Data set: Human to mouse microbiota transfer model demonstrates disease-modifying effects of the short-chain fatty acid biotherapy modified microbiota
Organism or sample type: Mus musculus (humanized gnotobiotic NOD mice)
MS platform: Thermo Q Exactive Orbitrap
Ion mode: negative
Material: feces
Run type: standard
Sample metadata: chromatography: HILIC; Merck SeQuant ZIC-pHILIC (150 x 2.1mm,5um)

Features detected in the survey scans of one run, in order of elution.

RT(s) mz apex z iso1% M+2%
1187 377.8373 7.2e4 - - -
1187 281.8718 6.2e4 - - -
1187 638.7393 4.3e4 - - -
1187 501.7863 3.4e4 - - -
1187 535.2886 3.2e4 - - -
1188 420.8214 7.9e4 - - -
1188 334.8547 7.3e4 - - -
1188 586.7544 4.4e4 - - -
1188 453.3346 4.1e4 - - -
1188 115.0037 4.0e4 - - -
1188 555.7678 3.8e4 - - -
1188 464.7943 3.2e4 - - -
1189 500.8165 1.1e5 - - -
1189 168.9864 9.4e4 - - -
1189 372.8614 4.9e4 - - -
1189 448.8051 4.5e4 - - -
1189 554.7665 3.8e4 - - -
1189 423.8049 3.7e4 - - -
1190 98.9668 2.0e5 - - -
1190 291.8951 2.0e5 - - -
1190 276.8927 1.0e5 - - -
1190 236.1053 7.6e4 - - -
1190 516.7892 7.2e4 - - -
1190 220.1466 6.9e4 - - -
1190 493.8001 6.1e4 - - -
1190 532.7783 5.4e4 - - -
1190 477.7824 4.8e4 - - -
1190 486.7829 4.5e4 - - -
1190 361.8447 4.1e4 - - -
1191 350.8700 1.1e5 - - -
1191 437.8096 6.9e4 - - -
1191 364.8725 5.4e4 - - -
1191 475.8172 4.8e4 - - -
1191 345.8480 4.7e4 - - -
1191 221.0820 3.8e4 - - -
1191 618.7456 3.2e4 - - -
1193 272.9215 7.0e4 - - -
1193 440.8186 6.6e4 - - -
1193 544.7702 4.8e4 - - -
1193 368.8369 4.8e4 - - -
